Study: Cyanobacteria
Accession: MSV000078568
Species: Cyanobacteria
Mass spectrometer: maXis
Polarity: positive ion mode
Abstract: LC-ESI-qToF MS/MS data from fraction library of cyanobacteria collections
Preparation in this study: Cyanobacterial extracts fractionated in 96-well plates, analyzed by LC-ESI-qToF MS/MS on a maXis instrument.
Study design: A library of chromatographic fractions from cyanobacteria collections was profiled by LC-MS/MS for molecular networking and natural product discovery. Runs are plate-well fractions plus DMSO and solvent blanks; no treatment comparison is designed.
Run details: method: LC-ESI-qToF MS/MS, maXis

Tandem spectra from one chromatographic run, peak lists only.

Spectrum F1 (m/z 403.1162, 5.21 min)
abundant (above 40% of base peak):
177.0893 205.1540
less abundant (10-40%):
144.0763 159.0783 173.1330 178.1011 179.0950 187.1560 209.1020 218.0840 275.1895 297.0724 312.1635 319.2232 320.9568 330.1182 334.1431 338.2693 341.2143 344.1240 347.8212 359.1783 364.9861 369.3056 369.7761 387.2723 392.7301 400.2568

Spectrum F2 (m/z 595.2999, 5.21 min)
abundant (above 40% of base peak):
319.1830 320.1862 393.2560 533.3777 534.3832 551.3832
less abundant (10-40%):
145.1027 159.1159 209.1336 226.1764 258.1402 265.1782 279.1646 281.0794 285.2512 327.0721 334.1541 365.2903 371.1088 375.2463 408.1782 425.7165 439.7306 473.2102 512.3432 516.6547 552.3914 592.8815

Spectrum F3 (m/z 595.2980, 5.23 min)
abundant (above 40% of base peak):
533.3776 534.3848 551.3883
less abundant (10-40%):
138.0529 159.0732 163.1468 203.1262 242.9398 261.1533 265.1756 319.1841 334.4013 349.0653 350.0623 375.2469 384.1851 406.1667 457.1125 457.7477 513.3567 528.5671 552.4025 571.6752 572.0511 576.3278 580.3802 593.2680 593.3004

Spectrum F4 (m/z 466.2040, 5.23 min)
abundant (above 40% of base peak):
182.0359 449.8222 450.2485 463.3007 464.2285
less abundant (10-40%):
97.0620 107.0840 133.0952 147.0771 161.1276 168.0912 169.0134 180.0949 223.1493 253.1285 272.1120 304.1580 314.2198 317.1398 347.1461 374.1314 387.2534 391.3039 399.4778 416.3630 432.2771 449.2442 464.2966

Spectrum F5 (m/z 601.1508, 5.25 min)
abundant (above 40% of base peak):
192.1345 219.1843 280.1128 287.1598 343.2092 345.2322 354.1491 359.2218 377.2321 424.2163 435.2410 459.2993 476.1971 505.8441 521.3041 522.3083 523.3116 598.3840 599.3425
less abundant (10-40%):
303.1457 307.1776 333.1982 426.2333 429.1348 441.3049 466.8519 492.1460 496.3793

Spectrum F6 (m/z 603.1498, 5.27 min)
abundant (above 40% of base peak):
601.2324
less abundant (10-40%):
359.2190 381.1316 424.2206 426.2163 436.2423 459.3018 503.2976 521.3074 522.3174 559.1856
low abundance (below 10%):
123.1185 236.1591 287.1567 289.1813 312.1533 314.1109 320.1486 345.2584 360.2333 442.2966 470.0780 477.3001 522.7788 554.9263 561.2766 570.2873 573.3232

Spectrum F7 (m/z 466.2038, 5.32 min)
abundant (above 40% of base peak):
464.2354
less abundant (10-40%):
106.0737 140.1065 166.1190 171.0376 181.0955 197.0645 205.1623 213.1355 259.9695 270.1798 281.2437 287.1168 305.0063 335.2362 337.1734 341.2281 359.2096 361.1997 387.2173 390.1017 418.2585 423.2008 463.2311 463.2978 464.1788

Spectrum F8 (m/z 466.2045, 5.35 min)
abundant (above 40% of base peak):
407.1948 463.3037
less abundant (10-40%):
135.1117 140.0687 167.0484 169.1198 178.0850 178.1673 198.0347 212.9901 237.1756 249.1730 273.1113 294.2470 342.2449 361.1086 387.2692 389.2255 406.1571 418.3395 420.2014 423.6549 449.2453 450.3424 452.2657 461.1996 462.3095 464.2440

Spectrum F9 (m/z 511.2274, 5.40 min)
abundant (above 40% of base peak):
125.1024 360.1924 436.2543 437.2593 439.2561
less abundant (10-40%):
119.0767 134.1050 185.1175 214.9777 223.0663 279.1814 293.1725 294.2296 331.1764 353.2004 378.2920 395.2422 408.2227 409.3129 421.1761 438.2561 453.2854 466.9296 469.1723 488.2302 508.3285 508.9684 509.3162

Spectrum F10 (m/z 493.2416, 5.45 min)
abundant (above 40% of base peak):
79.0106 92.1164 107.0944 113.1257 135.1161 149.0286 152.0668 170.0551 181.0871 223.0812 225.1753 229.1548 241.0891 292.1617 300.1396 316.9348 327.0924 343.2169 370.2740 387.1161 409.3170 420.0663 456.2345 460.2808 487.2197 489.7527 490.3253 491.1671

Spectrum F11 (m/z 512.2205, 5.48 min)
abundant (above 40% of base peak):
510.2964
less abundant (10-40%):
360.2009 431.2771 436.2556
low abundance (below 10%):
106.0840 151.1090 184.1319 185.1167 199.9717 218.0289 233.0876 251.1402 276.1617 277.1744 288.9167 299.1724 306.1994 318.2226 361.1733 361.2073 384.2020 438.2544 439.2573 462.9023 474.3233 492.2801 496.2967 509.2614

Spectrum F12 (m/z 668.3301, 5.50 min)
abundant (above 40% of base peak):
125.1137 205.1536 243.1327 259.1039 259.2064 260.1073 267.1596 299.1583 308.1485 317.1512 332.2151 341.1893 342.8857 350.1898 371.1748 456.1883 458.1836 477.3365 501.2509 514.3474 518.2038 575.2502 622.2234 647.1097 651.4293 664.2588 665.3657 665.4210

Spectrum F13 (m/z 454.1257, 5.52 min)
abundant (above 40% of base peak):
254.0909
less abundant (10-40%):
178.1202 225.0411 352.1303 353.1313 374.2013 416.3157 420.2608 422.2541 438.2791 440.4408 451.6808 452.1766 452.2831 454.1218

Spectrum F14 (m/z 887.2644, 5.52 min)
abundant (above 40% of base peak):
454.1870 456.1846
less abundant (10-40%):
254.0893 455.1888 457.1859
low abundance (below 10%):
256.0869 458.1833

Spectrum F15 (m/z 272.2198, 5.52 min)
abundant (above 40% of base peak):
161.1304 205.1535 235.1299 254.2498 255.2300
less abundant (10-40%):
134.0175 136.9728 158.9606 168.0605 169.0189 174.9339 178.0503 180.0818 196.0655 198.0738 200.1092 212.9784 217.1246 236.0981 245.0754

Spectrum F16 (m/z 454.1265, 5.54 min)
abundant (above 40% of base peak):
254.0910
less abundant (10-40%):
178.1227 256.0883 351.1299 352.1297 451.1768 451.6816 452.1764 452.2944

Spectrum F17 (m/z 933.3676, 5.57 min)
abundant (above 40% of base peak):
131.0486 231.1002 473.2271 505.3122 804.4161
less abundant (10-40%):
232.1055 291.1673 331.1531 332.1597 362.1967 445.2284 474.2267 502.2660 503.2583 506.3153 657.3455 805.4246 806.4232
low abundance (below 10%):
132.0513 180.1010 291.2144 292.1685 454.1882 456.1905 504.2565 586.3043 643.3336 807.4291

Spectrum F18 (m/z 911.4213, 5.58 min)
abundant (above 40% of base peak):
217.1720 254.0972 454.1971 456.1760 478.2156 478.2501 482.2888 486.2334 879.5362
less abundant (10-40%):
210.1485 237.9704 252.0745 294.8896 298.1891 312.1788 355.0850 429.3014 475.1532 477.2628 481.1706 481.2533 483.2749 519.3058 572.3391 581.1839 590.2174 700.8418 880.5226

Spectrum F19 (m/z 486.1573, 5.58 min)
abundant (above 40% of base peak):
178.1255 259.1164 317.1553 353.1642 362.1778 452.2969 467.2149 472.2020 483.2942
less abundant (10-40%):
131.0480 189.1299 196.0771 197.0982 202.1018 209.1575 258.1220 264.1150 277.0553 289.1251 290.6850 297.1147 386.1469 414.2198 414.7150 416.1252 424.2333 454.2846 483.7577

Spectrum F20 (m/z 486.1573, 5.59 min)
abundant (above 40% of base peak):
250.1136 259.1176 321.1474 353.1634 362.1714 362.6728 483.2662
less abundant (10-40%):
134.9178 149.1603 151.0789 165.0925 187.1296 194.0681 202.0934 210.0881 220.0847 231.0948 255.1069 258.1158 265.1250 286.1168 287.1914 299.1212 326.1442 340.6574 353.6695 413.6994 442.1893

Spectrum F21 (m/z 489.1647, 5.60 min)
abundant (above 40% of base peak):
486.2251 486.7263 487.2273
less abundant (10-40%):
131.0464 134.0972 147.1054 178.1212 196.0634 219.0822 224.1680 253.1199 259.1188 261.1262 264.1087 272.0608 305.6813 320.1532 340.1361 340.1602 353.6628 362.1732 370.1461 389.2186 412.6988 414.2021 418.8209 483.2637 486.6569

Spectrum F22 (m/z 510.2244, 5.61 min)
abundant (above 40% of base peak):
436.2593
less abundant (10-40%):
114.0909 150.1142 151.1097 306.2412 313.1743 322.2711 333.7770 359.7265 360.1919 400.1754 437.2636 438.2468 445.1896 488.7020 501.6925
low abundance (below 10%):
147.0776 173.0192 256.1087 298.1636 329.1403 383.2160 416.3117 422.6895 431.7369 467.7997 482.2793 508.2760

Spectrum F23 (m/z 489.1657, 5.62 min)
abundant (above 40% of base peak):
486.2262 486.7264 487.2230
less abundant (10-40%):
131.0482 134.0948 159.0813 178.1224 180.1038 186.0639 193.0961 193.1266 212.0915 247.1098 250.1141 259.1188 272.1261 273.1831 295.0774 325.1457 352.6519 353.1660 354.1705 360.6555 362.1664 386.1387 419.1624 430.4810 452.2953

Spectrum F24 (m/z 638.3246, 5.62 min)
abundant (above 40% of base peak):
285.1526 320.2151 321.2171 341.1769 620.3989
less abundant (10-40%):
163.9718 177.0909 197.0785 313.0862 326.8989 330.1807 342.1890 348.2603 360.2210 375.2651 396.2249 429.2022 433.3590 450.1826 459.1215 486.7115 490.7538 533.7738 550.4370 571.0923 596.3672 606.3893 635.3558

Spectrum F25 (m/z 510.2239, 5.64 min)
abundant (above 40% of base peak):
436.2594
less abundant (10-40%):
137.1290 139.0345 150.1092 151.1118 166.1240 184.1283 228.1021 244.1017 250.2138 253.1589 257.9874 271.0013 290.2031 313.1757 316.1105 341.2447 382.8185 426.1939 437.2559 438.2601 440.2576 447.8128 463.1675 507.2516 507.7939 508.3994 508.4308

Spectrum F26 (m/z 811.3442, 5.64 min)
abundant (above 40% of base peak):
341.2152 343.2322
less abundant (10-40%):
123.1165 162.1373 195.1419 233.1877 248.1723 253.1779 307.6773 328.2346 341.2409 367.2533 379.2531 385.2751 389.1943 477.0932 537.2913 539.1099 552.4457 562.2793 567.0905 587.1125 624.2851 742.4206 759.5712 759.6077 795.5922 798.7377

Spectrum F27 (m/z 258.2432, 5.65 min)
abundant (above 40% of base peak):
84.9238 178.9198 199.0947 256.1212 256.2987
less abundant (10-40%):
125.0982 129.0139 134.9799 143.9955 147.1113 161.9145 163.1473 165.1663 169.9127 171.9704 175.1263 177.1146 184.1148 227.1056 248.1440 256.1471 256.2646

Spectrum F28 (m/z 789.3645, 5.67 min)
abundant (above 40% of base peak):
250.1768
less abundant (10-40%):
179.1167 222.1813 251.1811 322.2104 540.2988 541.2991 542.3031 571.3820
low abundance (below 10%):
126.0501 154.1189 156.1063 161.1027 212.0590 212.1256 252.1947 321.2071 323.2043 354.1438 356.9314 366.2119 454.2015 486.3948 510.2986 572.3840 573.3834 614.8895 645.7588

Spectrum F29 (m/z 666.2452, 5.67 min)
abundant (above 40% of base peak):
149.0919 174.9024 217.1335 217.1598 231.1381 259.1006 268.1198 288.9265 301.1990 315.1806 327.1359 332.2206 350.1934 360.2041 362.1907 424.1792 454.2990 470.2769 473.2675 497.2363 507.2744 523.3436 531.9910 569.8036 596.7649 611.3619 634.3222 650.4005

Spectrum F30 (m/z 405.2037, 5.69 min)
abundant (above 40% of base peak):
121.1004 135.0054 135.0447 203.0758 283.2668 304.7145 309.7119 333.1774 340.0732 359.2963 385.3416 387.2446 403.1869
less abundant (10-40%):
155.0690 171.0662 178.1196 217.1219 250.1830 252.1817 274.2900 284.2646 335.1487 343.2103 345.1149 362.2782 402.3543 403.2586 403.3684

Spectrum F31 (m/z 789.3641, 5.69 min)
abundant (above 40% of base peak):
250.1790
less abundant (10-40%):
222.1825 242.1721 251.1853 322.2147 540.2976 541.3043 571.3831
low abundance (below 10%):
109.1016 115.0343 126.0547 176.0306 179.1142 189.8720 223.1832 271.0963 311.1282 317.2117 327.2514 347.2362 369.1691 504.2448 542.2919 571.4392 572.3980 575.3079 654.1469 727.9893

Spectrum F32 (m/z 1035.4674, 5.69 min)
abundant (above 40% of base peak):
134.9985 165.0078 233.0450 274.0166 383.2042 386.2952 504.2269 505.1522 511.2569 519.1875 554.2573 592.2246 693.2975 712.2544 741.8788 760.9188 768.1368 775.3390 934.3920 945.5432 969.6357 977.8438 988.3495 1007.6465 1031.5411 1031.6671 1032.6775 1033.6786

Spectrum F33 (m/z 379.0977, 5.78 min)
abundant (above 40% of base peak):
213.0886
less abundant (10-40%):
189.0531 214.0930
low abundance (below 10%):
190.0541 191.1040 231.0977 377.2291

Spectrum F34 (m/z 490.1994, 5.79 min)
abundant (above 40% of base peak):
98.0549 121.0829 134.0972 160.0767 165.0923 173.0969 191.1821 225.1251 229.1222 269.0985 271.2046 281.0486 323.6513 356.1166 367.1269 408.7668 409.2295 411.0806 422.5013 424.7250 427.1026 438.2646 445.3702 471.2791 481.2618 486.5799 487.2390 488.2051

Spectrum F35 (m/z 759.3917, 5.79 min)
abundant (above 40% of base peak):
211.0345 401.1344 670.4500 671.4518 713.4547 714.4525
less abundant (10-40%):
108.0440 212.0377 272.2016 328.2061 346.2101 366.1439 402.1358 403.1303 415.2042 511.2122 544.2274 545.3931 591.2327 680.1740 683.2859 694.2727 712.3840 713.5854 715.4766 743.4816 756.4799 757.5309

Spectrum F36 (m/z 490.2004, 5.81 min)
abundant (above 40% of base peak):
72.0828 130.0859 146.1044 187.1158 205.0712 206.9704 211.1476 221.0123 240.1421 260.2263 280.1537 287.2079 299.0520 313.2200 315.1789 317.2756 344.1875 360.2437 365.1432 369.2763 408.7707 412.1046 424.2343 429.1486 430.2622 455.2925 487.1198 490.1985

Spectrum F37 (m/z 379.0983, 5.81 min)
abundant (above 40% of base peak):
189.0508 213.0864
less abundant (10-40%):
214.0902
low abundance (below 10%):
74.9264 135.0008 144.0505 160.0087 190.0558 191.0489 213.0456 223.8729 231.0992 245.0447 245.1133 246.0674 277.1910 278.1890 301.1511 307.0461 307.1716 313.1813 313.2658 317.8961 336.2352 348.1415 371.0771 376.2511 377.2295

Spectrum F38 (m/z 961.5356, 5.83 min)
abundant (above 40% of base peak):
313.2107 440.3105
less abundant (10-40%):
168.1008 182.1172 183.1472 186.1131 228.1613 273.2194 285.2170 310.2101 314.2126 340.2602 372.2838 395.3006 423.2947 424.2996 441.3128 490.2644 492.2603 539.3804 550.3986 568.4006 649.4553 667.4802 695.4987 794.5700
low abundance (below 10%):
211.1401 522.3685

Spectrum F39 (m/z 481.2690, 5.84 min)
abundant (above 40% of base peak):
368.2478 417.7870
less abundant (10-40%):
100.1101 153.0763 169.1308 177.1707 181.0906 183.1470 186.1117 197.1242 210.1466 227.1798 240.0440 318.7168 326.7413 346.1515 361.4275 375.7632 395.2942 410.3121 418.2350 418.2873 418.7832 424.2927 424.7898 426.2989 450.2272 468.2729

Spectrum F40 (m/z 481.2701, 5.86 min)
abundant (above 40% of base peak):
368.2524 417.7887 418.2896 431.8022
less abundant (10-40%):
100.1105 144.0746 168.1032 183.1474 186.1114 211.1378 228.1689 275.7038 276.1941 310.2157 313.2151 318.7130 325.2312 340.2489 358.2643 368.7546 375.2613 376.2572 395.2977 403.7863 409.2812 418.7915 423.2874 424.7919

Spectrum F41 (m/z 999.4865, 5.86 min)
abundant (above 40% of base peak):
154.1218 226.9411 240.0068 242.1694 273.1416 285.1081 314.0979 327.1764 328.1921 330.9264 342.1280 414.2282 455.2337 457.3248 527.7970 531.4327 560.2562 566.2391 602.8040 612.8158 629.8069 681.4001 791.4290 812.0428 868.7231 889.7677 903.5187 997.6484

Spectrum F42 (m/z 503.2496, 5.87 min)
abundant (above 40% of base peak):
500.3102 500.8118 501.3143
less abundant (10-40%):
224.1643 329.6953 437.2910 470.2134 493.3106 503.2468
low abundance (below 10%):
141.0480 141.1118 171.1134 253.1879 307.6794 330.1973 330.6959 339.1901 351.3347 359.7195 367.1997 370.7213 372.2652 372.7286 420.2106 424.2419 430.1349 492.3405 500.9760

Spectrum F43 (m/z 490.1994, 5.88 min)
abundant (above 40% of base peak):
168.1003 408.7823 409.2817 428.7841 429.2766 442.1937 481.3477 490.1994
less abundant (10-40%):
100.1101 118.0697 169.1048 227.1769 298.1001 301.1758 313.2065 316.1324 345.2255 350.1982 368.2500 386.2529 408.1602 409.7798 425.2917 449.8034 467.8263 471.3247 481.8738 488.1355

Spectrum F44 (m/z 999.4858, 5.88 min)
abundant (above 40% of base peak):
177.1229 282.1192 308.0969 360.1914 368.6768 382.1696 490.2655 495.2919 497.3664 500.8247 514.3037 531.1668 532.3368 542.1693 547.2076 623.3473 681.9612 747.4348 754.5996 783.0663 808.8143 872.5237 913.0353 930.5964 951.1271 971.6351 981.4453 984.7330

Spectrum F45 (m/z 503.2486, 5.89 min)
abundant (above 40% of base peak):
500.3098 500.8129 501.3095
less abundant (10-40%):
147.1213 212.0480 224.1622 237.1077 258.0743 273.7339 295.1736 308.2122 315.7045 316.6931 330.2102 330.7014 331.6956 332.2054 347.0663 370.1109 380.2296 426.2117 485.5453 500.3973
low abundance (below 10%):
134.0986 305.1807 334.2176 387.2351 439.7787

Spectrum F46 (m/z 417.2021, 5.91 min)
abundant (above 40% of base peak):
415.3013
less abundant (10-40%):
109.0974 147.1136 149.0219 149.1289 155.0695 161.1286 167.0594 216.9291 236.1939 281.0477 285.1017 290.8891 303.0851 321.0978 332.1586 342.1799 342.6880 351.0964 376.3190 383.1663 383.2793 400.7657 414.7188 415.2233

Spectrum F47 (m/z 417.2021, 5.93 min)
abundant (above 40% of base peak):
383.7584 415.3027
less abundant (10-40%):
137.1317 166.0476 177.1627 193.0993 195.0313 213.1244 233.1519 259.0887 262.1692 277.1783 293.1705 301.0827 312.9039 325.2181 339.1940 341.1941 346.6922 349.1417 356.0723 358.9013 360.2974 373.1105 375.1156 390.1617 398.3038 410.2896

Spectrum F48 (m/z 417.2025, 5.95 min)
abundant (above 40% of base peak):
199.1514 283.2099 293.1277 359.1829 361.1816 379.1379 414.2719 415.3018
less abundant (10-40%):
83.0496 101.0047 102.0653 127.0377 130.0673 132.1039 177.0912 186.0833 190.1138 245.0639 271.1145 310.1751 345.1638 346.1182 357.1432 385.7254 397.2759 398.2958 398.3435 409.2706

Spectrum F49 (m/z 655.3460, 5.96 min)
abundant (above 40% of base peak):
595.4147 652.3328
less abundant (10-40%):
149.0948 169.1385 173.1313 206.1273 210.0854 217.1577 226.9473 323.2190 353.6697 369.2159 376.2494 382.1713 403.1790 414.9132 415.2334 425.0581 482.2542 517.3271 571.3598 575.2469 581.1704 589.6964 595.3194 596.4251 643.2859 648.0029

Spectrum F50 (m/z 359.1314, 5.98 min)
abundant (above 40% of base peak):
205.1207 245.1127
less abundant (10-40%):
134.0342 278.2175 355.2777
low abundance (below 10%):
50.0679 130.0424 135.0821 144.0556 148.0520 149.0973 157.0598 159.0835 160.0834 161.0928 175.1083 191.1303 206.1258 220.9358 235.1767 268.2935 299.1800 308.1949 317.2086 327.1982 328.1167 331.1801 356.2821

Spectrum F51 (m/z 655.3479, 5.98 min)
abundant (above 40% of base peak):
595.4178
less abundant (10-40%):
145.0676 156.1043 171.1135 206.0730 210.1402 332.9422 346.0701 354.1339 356.3202 390.1696 394.0860 397.3077 423.3492 429.1784 473.2692 475.3448 554.0714 566.3201 567.2723 572.3309 584.4031 596.4126 621.1043 621.3076 635.3171 653.1999 655.3386
